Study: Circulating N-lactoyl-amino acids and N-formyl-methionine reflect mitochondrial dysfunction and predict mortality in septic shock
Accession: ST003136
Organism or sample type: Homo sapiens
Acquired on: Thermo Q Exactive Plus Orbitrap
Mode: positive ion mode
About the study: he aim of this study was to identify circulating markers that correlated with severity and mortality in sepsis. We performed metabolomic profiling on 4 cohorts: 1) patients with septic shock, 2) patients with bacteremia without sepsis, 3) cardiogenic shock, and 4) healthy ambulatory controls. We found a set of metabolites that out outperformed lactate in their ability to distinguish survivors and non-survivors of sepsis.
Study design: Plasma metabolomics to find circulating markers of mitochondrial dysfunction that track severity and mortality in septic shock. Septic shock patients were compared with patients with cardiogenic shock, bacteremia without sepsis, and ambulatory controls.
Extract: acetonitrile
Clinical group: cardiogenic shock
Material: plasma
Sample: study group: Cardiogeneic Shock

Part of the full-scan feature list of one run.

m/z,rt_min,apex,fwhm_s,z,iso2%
420.014,4.95,5.0e5,8,-,-
316.136,4.95,4.3e5,11,1,-
441.996,4.95,3.1e5,6,-,-
295.000,4.95,2.6e5,11,-,-
322.156,4.95,2.5e5,7,-,-
205.120,4.95,2.5e5,7,-,-
199.001,4.95,2.1e5,54,-,-
475.063,4.95,1.8e5,10,-,-
567.011,4.95,1.6e5,4,-,-
184.090,4.95,1.4e5,8,-,-
244.111,4.95,1.3e5,5,-,-
397.079,4.95,1.2e5,6,-,-
839.022,4.95,1.0e5,6,-,-
145.133,4.95,9.6e4,6,-,-
422.010,4.95,8.4e4,8,-,-
131.118,4.95,3.4e4,12,-,-
132.065,4.95,3.3e4,13,-,-
316.982,4.97,3.7e5,6,-,-
185.960,4.97,3.4e5,7,-,-
70.065,4.97,3.0e5,7,-,-
208.140,4.97,2.4e5,7,-,-
463.978,4.97,1.9e5,5,-,-
171.981,4.97,1.3e5,11,-,-
350.049,4.97,1.2e5,7,-,-
211.012,4.97,9.0e4,8,-,-
610.975,4.97,8.8e4,8,-,-
497.045,4.97,8.0e4,7,-,-
140.002,4.97,7.4e4,20,-,-
210.160,4.97,7.1e4,6,-,-
332.110,4.97,6.6e4,11,-,-
332.956,4.97,6.4e4,7,-,-
170.989,4.97,5.8e4,18,-,-
117.102,4.97,5.1e4,7,-,-
217.107,4.97,4.7e4,19,-,-
225.207,4.97,4.3e4,24,-,-
131.089,4.99,5.3e5,4,-,-
206.135,4.99,4.6e5,6,-,-
104.992,4.99,2.6e5,9,-,-
184.058,4.99,1.6e5,5,-,-
481.129,4.99,1.2e5,8,-,-
147.121,4.99,9.4e4,5,-,-
374.940,4.99,7.1e4,7,-,-
268.111,4.99,4.8e4,8,-,-
144.048,5.01,6.3e5,34,-,-
252.115,5.01,3.8e5,6,-,-
377.109,5.01,3.2e5,9,-,-
116.063,5.01,2.7e5,5,-,-
168.063,5.01,1.6e5,4,-,-
230.152,5.01,1.1e5,5,-,-
432.965,5.01,6.4e4,5,-,-
249.037,5.01,6.2e4,5,-,-
93.021,5.01,5.4e4,25,-,-
195.074,5.03,6.9e5,5,-,-
197.090,5.03,4.0e5,5,-,-
204.030,5.03,3.7e5,6,-,-
359.124,5.03,2.7e5,16,1,-
167.031,5.03,2.6e5,6,-,-
251.136,5.03,1.8e5,5,-,-
95.060,5.03,1.6e5,12,-,-
228.010,5.03,1.3e5,8,-,-
156.042,5.03,1.1e5,5,-,-
288.087,5.03,9.9e4,19,-,-
289.071,5.03,8.6e4,7,-,-
315.087,5.03,7.1e4,5,-,-
81.053,5.03,4.8e4,41,-,-
314.146,5.03,3.4e4,11,-,-
166.109,5.05,7.1e5,26,1,-
200.035,5.05,6.3e5,6,-,-
134.091,5.05,4.3e5,7,-,-
212.103,5.05,4.3e5,5,-,-
307.039,5.05,3.9e5,5,-,-
408.073,5.05,3.2e5,6,-,-
80.948,5.05,3.2e5,7,-,-
157.097,5.05,2.5e5,8,-,-
131.081,5.05,2.2e5,6,-,-
199.069,5.05,2.0e5,6,-,-
224.113,5.05,1.9e5,16,-,-
430.161,5.05,1.6e5,11,-,-
399.090,5.05,1.6e5,5,-,-
230.133,5.05,1.4e5,7,-,-
359.135,5.05,1.2e5,8,-,-
541.083,5.05,1.1e5,12,-,-
386.123,5.05,9.0e4,12,-,-
780.548,5.05,8.8e4,9,-,-
245.947,5.05,8.1e4,8,-,-
572.235,5.05,5.5e4,20,-,-
263.055,5.05,5.2e4,8,-,-
285.057,5.07,3.8e5,7,-,-
219.047,5.07,3.2e5,6,-,-
227.083,5.07,2.8e5,13,-,-
395.156,5.07,2.7e5,13,-,-
98.060,5.07,2.3e5,8,-,-
144.982,5.07,1.3e5,36,-,-
225.067,5.07,1.1e5,8,-,-
330.098,5.07,9.6e4,12,-,-
388.132,5.07,8.0e4,5,-,-
413.095,5.07,7.7e4,19,-,-
448.114,5.07,7.6e4,11,-,-
113.071,5.07,6.7e4,46,-,-
223.966,5.07,6.4e4,11,-,-
547.103,5.07,6.2e4,12,-,-
457.160,5.07,5.4e4,13,-,-
525.120,5.07,4.6e4,9,-,-
112.076,5.07,4.6e4,40,-,-
808.580,5.07,3.9e4,7,-,-
82.053,5.07,3.8e4,26,-,-
391.101,5.09,8.1e5,15,1,-
178.053,5.09,6.7e5,9,1,-
118.122,5.09,6.6e5,16,-,-
182.048,5.09,6.2e5,9,-,-
145.097,5.09,6.1e5,7,-,-
221.063,5.09,5.0e5,13,-,-
648.335,5.09,3.9e5,5,1,-
390.105,5.09,2.5e5,14,-,-
197.053,5.09,2.0e5,7,-,-
403.141,5.09,1.8e5,12,-,-
643.379,5.09,1.8e5,6,-,-
293.086,5.09,1.4e5,11,-,-
501.197,5.09,1.1e5,9,-,-
290.075,5.09,1.0e5,11,-,-
115.050,5.09,8.9e4,28,-,-
475.142,5.09,8.7e4,6,-,-
365.105,5.09,7.4e4,13,-,-
115.087,5.09,7.3e4,45,-,-
146.980,5.09,6.9e4,20,-,-
246.084,5.09,6.1e4,9,-,-
277.103,5.09,4.9e4,9,-,-
71.062,5.09,4.9e4,7,-,-
144.009,5.09,4.5e4,13,-,-
117.068,5.11,7.5e5,6,-,-
397.121,5.11,7.4e5,16,1,-
161.128,5.11,3.1e5,19,-,-
209.063,5.11,2.7e5,12,-,-
209.082,5.11,2.3e5,11,-,-
174.087,5.11,2.2e5,18,-,-
203.065,5.11,2.0e5,14,-,-
243.095,5.11,1.9e5,5,-,-
102.055,5.11,1.9e5,13,-,-
169.058,5.11,1.7e5,6,-,-
249.096,5.11,1.6e5,14,-,-
174.124,5.11,1.5e5,6,-,-
240.095,5.11,1.5e5,5,-,-
215.999,5.11,1.4e5,5,-,-
509.162,5.11,9.9e4,5,-,-
96.922,5.11,9.6e4,15,-,-
626.352,5.11,9.1e4,8,-,-
203.021,5.11,8.5e4,8,-,-
217.118,5.11,8.4e4,11,-,-
254.066,5.11,6.7e4,6,-,-
408.179,5.11,5.9e4,18,-,-
810.597,5.11,5.3e4,15,-,-
197.103,5.11,5.2e4,12,-,-
135.080,5.11,4.8e4,42,-,-
761.586,5.11,4.3e4,8,-,-
88.058,5.11,4.1e4,44,-,-
227.102,5.11,3.3e4,8,-,-
198.087,5.13,5.9e5,6,-,-
239.106,5.13,5.3e5,9,-,-
225.046,5.13,4.6e5,15,-,-
86.060,5.13,2.9e5,31,-,-
160.060,5.13,1.6e5,11,-,-
227.944,5.13,9.2e4,15,-,-
203.139,5.13,7.8e4,6,-,-
155.042,5.13,7.4e4,5,-,-
220.117,5.13,6.9e4,6,-,-
279.127,5.13,6.6e4,13,-,-
142.062,5.13,6.0e4,11,-,-
118.081,5.13,5.5e4,7,-,-
236.103,5.13,5.4e4,8,-,-
145.061,5.13,5.2e4,19,-,-
165.054,5.15,7.6e5,12,1,-
204.086,5.15,5.9e5,7,-,-
119.016,5.15,5.1e5,9,-,-
268.154,5.15,3.7e5,7,1,-
123.044,5.15,2.9e5,12,-,-
150.077,5.15,2.5e5,6,-,-
205.097,5.15,2.3e5,14,-,-
138.055,5.15,2.3e5,7,-,-
186.076,5.15,2.0e5,6,-,-
209.083,5.15,1.9e5,7,-,-
269.062,5.15,1.8e5,6,-,-
115.050,5.15,1.6e5,7,-,-
485.196,5.15,1.6e5,13,-,-
241.129,5.15,1.5e5,8,-,-
221.113,5.15,1.4e5,7,-,-
196.082,5.15,1.3e5,11,-,-
386.146,5.15,9.8e4,9,-,-
103.050,5.15,9.5e4,18,-,-
196.865,5.15,7.5e4,7,-,-
104.053,5.15,7.4e4,13,-,-
320.966,5.15,5.2e4,7,-,-
192.086,5.15,4.9e4,8,-,-
80.948,5.17,7.2e5,11,-,-
150.058,5.17,6.7e5,11,1,-
89.042,5.17,5.5e5,7,-,-
317.056,5.17,5.1e5,23,1,-
166.086,5.17,4.5e5,12,-,-
127.039,5.17,4.4e5,9,-,-
97.028,5.17,4.2e5,9,-,-
151.070,5.17,4.0e5,9,-,-
163.060,5.17,3.4e5,8,-,-
177.033,5.17,3.1e5,7,-,-
82.945,5.17,2.9e5,12,-,-
120.081,5.17,2.7e5,12,-,-
123.055,5.17,2.7e5,7,-,-
130.050,5.17,2.5e5,14,-,-
102.045,5.17,2.5e5,7,-,-
109.028,5.17,2.2e5,8,-,-
84.044,5.17,2.0e5,42,-,-
188.070,5.17,2.0e5,12,-,-
334.093,5.17,1.8e5,8,-,-
91.054,5.17,1.7e5,14,-,-
203.114,5.17,1.7e5,7,-,-
111.055,5.17,1.7e5,23,-,-
169.080,5.17,1.6e5,7,-,-
238.074,5.17,1.5e5,5,-,-
339.037,5.17,1.5e5,13,-,-
119.049,5.17,1.4e5,12,-,-
434.098,5.17,1.4e5,11,-,-
126.055,5.17,1.3e5,8,-,-
250.607,5.17,1.2e5,7,-,-
184.072,5.17,1.1e5,6,-,-
392.166,5.17,9.1e4,9,-,-
185.103,5.17,8.2e4,7,-,-
87.044,5.17,8.2e4,6,-,-
317.127,5.17,7.9e4,5,-,-
318.970,5.17,7.7e4,7,-,-
111.020,5.17,7.6e4,9,-,-
340.113,5.17,6.6e4,6,-,-
95.049,5.17,6.3e4,11,-,-
198.862,5.17,6.1e4,8,-,-
163.098,5.17,5.9e4,9,-,-
168.065,5.17,5.7e4,5,-,-
221.092,5.17,5.5e4,9,-,-
246.145,5.17,5.3e4,5,-,-
153.066,5.17,4.3e4,18,-,-
133.097,5.17,4.3e4,8,-,-
146.117,5.17,3.8e4,5,-,-
104.061,5.17,3.7e4,6,-,-
327.008,5.17,3.7e4,18,-,-
132.102,5.19,7.9e5,13,1,-
145.049,5.19,7.9e5,9,-,-
162.076,5.19,6.4e5,12,-,-
168.096,5.19,3.1e5,11,-,-
156.077,5.19,2.0e5,18,-,-
758.569,5.19,2.0e5,16,1,-
133.032,5.19,1.9e5,11,-,-
140.082,5.19,1.8e5,14,-,-
133.059,5.19,1.8e5,7,-,-
174.112,5.19,1.4e5,11,-,-
150.086,5.19,9.6e4,11,-,-
99.044,5.19,7.5e4,9,-,-
293.097,5.19,4.7e4,6,-,-
496.339,5.19,4.4e4,14,-,-
86.032,5.19,4.2e4,6,-,-
261.068,5.19,3.9e4,7,-,-
256.820,5.19,3.8e4,7,-,-
222.080,5.21,8.4e5,8,2,-
203.060,5.21,3.7e5,14,-,-
144.065,5.21,3.5e5,12,-,-
88.039,5.21,1.7e5,14,-,-
178.071,5.21,1.5e5,11,-,-
281.164,5.21,1.5e5,5,-,-
245.149,5.21,1.3e5,20,-,-
188.091,5.21,1.3e5,8,-,-
782.568,5.21,1.2e5,19,-,-
203.102,5.21,1.2e5,11,-,-
96.044,5.21,1.2e5,24,-,-
337.142,5.21,1.1e5,16,-,-
760.583,5.21,9.2e4,18,-,-
421.150,5.21,9.2e4,5,-,-
223.077,5.21,8.8e4,8,-,-
519.100,5.21,8.8e4,9,-,-
200.044,5.21,8.4e4,6,-,-
142.050,5.21,7.7e4,6,-,-
166.081,5.21,7.6e4,9,-,-
261.011,5.21,7.4e4,8,-,-
784.581,5.21,7.4e4,20,-,-
409.112,5.21,7.3e4,11,-,-
128.107,5.21,6.8e4,27,-,-
269.074,5.21,6.2e4,5,-,-
218.138,5.21,6.2e4,7,-,-
415.132,5.21,5.9e4,11,-,-
101.061,5.21,5.8e4,12,-,-
89.035,5.21,5.7e4,9,-,-
138.066,5.21,5.6e4,18,-,-
209.092,5.21,5.5e4,7,-,-
255.101,5.21,4.4e4,11,-,-
139.050,5.21,4.2e4,17,-,-
199.180,5.21,4.1e4,17,-,-
73.076,5.21,3.9e4,16,-,-
82.065,5.21,3.8e4,7,-,-
88.022,5.21,3.6e4,17,-,-
120.065,5.23,6.8e5,6,-,-
259.005,5.23,6.5e5,5,-,-
80.049,5.23,5.9e5,61,-,-
179.048,5.23,5.0e5,5,-,-
443.152,5.23,4.8e5,8,1,-
194.117,5.23,4.5e5,39,-,-
74.060,5.23,2.9e5,9,-,-
172.071,5.23,2.5e5,146,-,-
424.108,5.23,2.4e5,4,-,-
277.089,5.23,2.1e5,5,-,-
396.126,5.23,1.8e5,15,-,-
285.116,5.23,1.5e5,6,-,-
105.068,5.23,9.5e4,5,-,-
208.088,5.23,8.2e4,8,-,-
194.102,5.23,8.0e4,20,-,-
224.095,5.23,7.3e4,22,-,-
210.073,5.23,6.7e4,19,-,-
100.039,5.23,5.7e4,47,-,-
786.598,5.23,5.4e4,20,-,-
214.089,5.23,3.4e4,25,-,-
329.005,5.23,3.1e4,13,-,-
350.154,5.25,6.3e5,6,-,-
343.063,5.25,6.3e5,5,-,-
568.138,5.25,4.9e5,7,1,-
479.218,5.25,4.5e5,9,1,-
263.074,5.25,4.2e5,6,-,-
372.136,5.25,2.8e5,5,-,-
164.092,5.25,2.3e5,6,-,-
413.141,5.25,1.9e5,5,-,-
202.068,5.25,1.8e5,15,-,-
142.086,5.25,1.6e5,7,-,-
370.154,5.25,1.5e5,11,-,-
190.107,5.25,1.3e5,11,-,-
283.139,5.25,1.3e5,5,-,-
321.081,5.25,1.1e5,5,-,-
112.050,5.25,6.5e4,26,-,-
85.040,5.25,4.8e4,23,-,-
110.060,5.25,4.7e4,18,-,-
265.125,5.25,3.9e4,13,-,-
170.092,5.25,3.8e4,13,-,-
158.081,5.25,3.8e4,13,-,-
486.199,5.25,3.7e4,6,-,-
129.102,5.25,3.7e4,11,-,-
498.191,5.25,3.7e4,11,-,-
117.077,5.25,3.5e4,7,-,-
261.076,5.25,3.3e4,8,-,-
215.114,5.25,3.2e4,11,-,-
155.070,5.25,2.7e4,12,-,-
308.141,5.27,7.5e5,7,-,-
366.115,5.27,6.0e5,5,1,-
127.050,5.27,5.8e5,6,-,-
416.142,5.27,5.4e5,8,1,8
229.088,5.27,5.1e5,5,-,-
198.124,5.27,2.9e5,4,-,-
146.092,5.27,2.4e5,6,-,-
132.077,5.27,2.3e5,7,-,-
191.102,5.27,1.2e5,7,-,-
123.079,5.27,9.7e4,7,-,-
248.086,5.27,9.0e4,4,-,-
202.101,5.27,8.7e4,11,-,-
100.530,5.27,8.4e4,7,-,-
281.106,5.27,7.7e4,14,-,-
406.117,5.27,6.7e4,8,-,-
122.068,5.27,6.6e4,5,-,-
318.094,5.27,5.8e4,7,-,-
206.028,5.27,5.7e4,5,-,-
374.056,5.27,5.2e4,6,-,-
388.110,5.27,5.2e4,6,-,-
96.056,5.27,3.9e4,12,-,-
82.052,5.27,3.7e4,10,-,-
154.061,5.27,3.6e4,8,-,-
307.138,5.27,3.3e4,5,-,-
240.113,5.29,3.3e5,11,2,-
110.071,5.29,1.7e5,8,-,-
356.121,5.29,1.6e5,7,-,-
285.156,5.29,1.6e5,5,-,-
205.118,5.29,1.4e5,8,-,-
334.139,5.29,1.4e5,7,-,-
242.051,5.29,1.1e5,6,-,-
357.105,5.29,9.6e4,7,-,-
262.128,5.29,9.1e4,5,-,-
182.092,5.29,8.6e4,12,-,-
134.081,5.30,7.8e5,7,1,-
242.124,5.30,6.9e5,24,1,-
191.017,5.30,4.8e5,6,-,-
210.062,5.30,2.4e5,6,-,-
337.064,5.30,2.0e5,5,-,-
215.139,5.30,1.7e5,23,-,-
359.046,5.30,1.5e5,6,-,-
313.046,5.30,1.4e5,10,-,-
228.098,5.30,1.1e5,5,-,-
116.107,5.30,9.4e4,26,-,-
167.093,5.30,9.0e4,24,-,-
170.033,5.30,8.4e4,5,-,-
147.113,5.30,8.0e4,12,-,-
306.030,5.30,7.3e4,8,-,-
245.161,5.30,7.3e4,6,-,-
208.100,5.30,6.1e4,6,-,-
243.134,5.30,4.6e4,11,-,-
279.159,5.30,4.5e4,19,-,-
172.097,5.30,3.5e4,12,-,-
142.123,5.30,3.1e4,7,-,-
140.002,5.30,3.1e4,9,-,-
213.123,5.30,3.0e4,5,-,-
199.169,5.30,2.9e4,11,-,-
114.091,5.32,8.2e5,14,1,-
88.076,5.32,5.7e5,40,-,-
